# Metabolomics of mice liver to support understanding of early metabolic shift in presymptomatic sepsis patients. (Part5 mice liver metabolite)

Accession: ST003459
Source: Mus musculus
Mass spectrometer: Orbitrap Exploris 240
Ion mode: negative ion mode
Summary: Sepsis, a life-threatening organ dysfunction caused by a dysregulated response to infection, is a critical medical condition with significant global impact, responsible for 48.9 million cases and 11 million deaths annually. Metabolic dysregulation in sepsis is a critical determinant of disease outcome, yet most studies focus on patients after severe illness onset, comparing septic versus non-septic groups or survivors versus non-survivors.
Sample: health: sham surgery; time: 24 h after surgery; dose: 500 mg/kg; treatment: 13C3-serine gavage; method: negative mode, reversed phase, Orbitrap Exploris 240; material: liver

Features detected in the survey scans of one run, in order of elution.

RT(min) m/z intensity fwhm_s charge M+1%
7.73 299.044 9.1e4 3 - -
7.73 315.058 8.7e4 6 - -
7.73 223.029 8.3e4 3 - -
7.73 433.104 6.5e4 3 - -
7.74 281.027 1.9e5 3 - -
7.74 227.129 7.9e4 3 - -
7.74 143.935 7.7e4 15 - -
7.74 440.041 5.1e4 3 - -
7.74 426.952 5.0e4 5 - -
7.75 348.220 8.5e4 3 - -
7.75 211.134 4.7e4 6 - -
7.76 426.968 1.1e5 3 - -
7.76 416.207 1.0e5 3 - -
7.77 384.935 6.2e4 77 - -
7.77 327.164 5.4e4 3 - -
7.77 84.991 4.3e4 48 - -
7.78 459.981 1.8e5 3 - -
7.78 253.145 1.3e5 3 - -
7.78 462.878 1.1e5 87 - -
7.78 744.784 4.1e4 12 - -
7.79 608.809 1.2e5 80 - -
7.79 133.906 7.2e4 12 - -
7.79 411.881 6.3e4 47 - -
7.79 541.824 4.3e4 32 - -
7.79 209.923 4.0e4 6 - -
7.80 462.805 8.5e4 81 - -
7.80 193.087 8.4e4 3 - -
7.80 754.740 4.9e4 74 - -
7.82 102.934 6.7e4 13 - -
7.83 381.987 2.4e5 3 - -
7.83 363.924 1.1e5 3 - -
7.83 451.970 1.0e5 3 - -
7.83 370.003 9.6e4 3 - -
7.83 371.958 8.5e4 3 - -
7.83 400.972 6.5e4 3 - -
7.83 598.854 5.8e4 19 - -
7.83 476.831 5.6e4 63 - -
7.83 239.060 4.1e4 3 - -
7.83 294.880 3.8e4 15 - -
7.83 598.780 3.7e4 26 - -
7.84 294.870 4.1e4 13 - -
7.84 756.741 4.0e4 17 - -
7.84 392.894 3.7e4 26 - -
7.84 511.818 3.6e4 5 - -
7.85 209.919 4.1e4 4 - -
7.86 229.145 1.2e5 5 - -
7.86 328.904 9.4e4 67 - -
7.86 315.229 7.0e4 3 - -
7.86 145.924 6.4e4 7 - -
7.86 141.936 4.0e4 35 - -
7.87 219.951 6.9e4 20 - -
7.87 747.692 4.3e4 28 - -
7.87 410.812 4.0e4 14 - -
7.87 539.825 3.7e4 11 - -
7.88 514.285 1.0e5 3 - -
7.89 618.764 2.0e5 79 - -
7.89 315.181 1.1e5 3 - -
7.90 420.251 1.0e5 2 - -
7.90 102.934 6.8e4 5 - -
7.90 622.707 6.3e4 55 - -
7.91 260.917 4.8e4 30 - -
7.91 341.179 4.5e4 6 - -
7.91 530.792 4.0e4 63 - -
7.93 223.901 7.8e4 22 - -
7.93 183.856 5.0e4 16 - -
7.93 186.934 3.8e4 45 - -
7.93 330.899 3.8e4 34 - -
7.94 452.923 5.3e4 78 - -
7.94 152.978 4.8e4 41 - -
7.94 257.919 4.5e4 8 - -
7.96 223.134 8.6e4 3 - -
7.96 294.954 4.9e4 68 - -
7.96 464.879 3.7e4 27 - -
7.97 438.098 1.9e5 3 - -
7.97 428.070 1.9e5 3 - -
7.97 407.169 1.2e5 3 - -
7.97 418.041 1.0e5 3 - -
7.97 239.067 9.8e4 5 - -
7.97 180.067 6.8e4 3 - -
7.97 211.134 5.4e4 3 - -
7.97 451.076 4.9e4 3 - -
7.98 316.875 8.8e4 80 - -
7.98 380.922 4.2e4 59 - -
7.98 309.173 3.7e4 21 - -
7.99 435.206 8.8e4 4 - -
7.99 464.803 4.8e4 72 - -
7.99 571.321 4.4e4 3 - -
8.00 396.891 8.7e4 44 - -
8.00 102.934 7.2e4 6 - -
8.00 619.767 4.7e4 61 - -
8.00 489.825 4.6e4 63 - -
8.01 195.139 1.1e5 3 - -
8.01 316.801 6.3e4 55 - -
8.02 331.249 2.8e5 3 - -
8.02 171.947 4.9e4 10 - -
8.04 473.996 1.2e5 7 - -
8.04 554.720 1.1e5 14 - -
8.04 589.762 7.0e4 45 - -
8.04 386.859 5.7e4 7 - -
8.04 295.882 5.4e4 23 - -
8.04 484.834 5.1e4 58 - -
8.04 463.967 4.9e4 7 - -
8.04 83.931 4.6e4 19 - -
8.04 158.939 4.6e4 32 - -
8.04 198.932 4.5e4 76 - -
8.04 325.907 4.4e4 65 - -
8.04 437.222 4.0e4 5 - -
8.05 429.987 1.9e5 3 - -
8.05 194.082 9.3e4 3 - -
8.05 419.959 8.9e4 3 - -
8.05 473.836 7.0e4 76 - -
8.05 508.874 4.8e4 55 - -
8.05 480.811 4.0e4 45 - -
8.06 243.160 1.6e5 3 - -
8.06 470.838 7.6e4 52 - -
8.06 102.934 7.3e4 4 - -
8.07 556.764 5.9e4 66 - -
8.07 294.880 4.7e4 45 - -
8.08 435.206 7.4e4 3 - -
8.08 530.866 6.8e4 80 - -
8.08 526.851 5.1e4 53 - -
8.09 601.324 1.1e5 3 - -
8.09 453.787 7.6e4 12 - -
8.09 439.889 5.6e4 74 - -
8.09 534.781 4.8e4 59 - -
8.09 657.749 3.8e4 30 - -
8.09 669.749 3.7e4 46 - -
8.09 203.074 3.6e4 31 - -
8.10 380.015 2.7e5 3 - -
8.10 99.926 1.8e5 3 - -
8.10 334.010 1.6e5 3 - -
8.10 443.831 1.3e5 72 - -
8.10 382.012 1.1e5 3 - -
8.10 98.939 1.0e5 7 - -
8.10 102.933 7.4e4 5 - -
8.10 147.947 7.3e4 10 - -
8.10 207.968 6.4e4 28 - -
8.10 237.930 5.7e4 40 - -
8.10 174.926 4.9e4 28 - -
8.10 406.862 4.8e4 4 - -
8.10 87.925 4.3e4 20 - -
8.10 145.935 3.9e4 12 - -
8.10 507.876 3.8e4 30 - -
8.11 346.054 1.6e5 4 - -
8.11 344.038 1.5e5 3 - -
8.11 227.165 1.3e5 3 - -
8.11 362.049 1.1e5 3 - -
8.11 604.792 5.0e4 45 - -
8.11 404.114 4.8e4 3 - -
8.11 376.064 3.8e4 3 - -
8.12 336.026 1.0e5 4 - -
8.12 620.763 9.7e4 63 1 26
8.12 223.901 9.5e4 7 - -
8.12 271.893 8.2e4 34 - -
8.12 324.881 6.4e4 14 - -
8.13 411.305 1.1e5 3 - -
8.13 457.311 5.7e4 3 - -
8.13 393.894 5.0e4 58 - -
8.13 544.819 4.6e4 38 - -
8.14 237.873 5.5e4 47 - -
8.14 548.798 5.0e4 61 - -
8.14 294.869 4.5e4 47 - -
8.17 132.923 4.9e4 12 - -
8.17 191.932 4.9e4 12 - -
8.18 115.921 1.5e5 16 - -
8.19 511.793 6.7e4 61 - -
8.19 183.856 6.0e4 8 - -
8.19 200.859 5.9e4 6 - -
8.20 465.787 6.1e4 49 - -
8.20 235.858 6.1e4 56 - -
8.20 446.161 5.4e4 37 - -
8.20 302.874 3.7e4 26 - -
8.21 747.692 4.6e4 17 - -
8.21 437.222 4.5e4 4 - -
8.21 678.796 3.9e4 38 - -
8.22 158.908 2.4e5 57 - -
8.22 338.874 1.7e5 3 - -
8.22 488.829 1.5e5 4 - -
8.22 515.824 1.2e5 4 - -
8.22 114.918 1.2e5 43 - -
8.22 792.690 1.1e5 33 1 31
8.22 223.901 1.1e5 11 - -
8.22 222.950 9.7e4 49 - -
8.22 498.785 9.5e4 4 - -
8.22 656.715 9.3e4 41 - -
8.22 228.908 9.3e4 10 - -
8.22 125.899 8.3e4 53 - -
8.22 406.862 7.8e4 4 - -
8.22 556.816 7.6e4 5 - -
8.22 271.929 7.4e4 65 - -
8.22 146.931 6.7e4 50 - -
8.22 241.914 6.6e4 22 - -
8.22 207.931 6.6e4 22 - -
8.22 410.812 5.9e4 13 - -
8.22 103.920 5.9e4 56 - -
8.22 175.962 5.5e4 22 - -
8.22 165.933 5.4e4 49 - -
8.22 593.796 5.2e4 35 - -
8.22 235.827 5.0e4 5 - -
8.22 242.082 4.9e4 3 - -
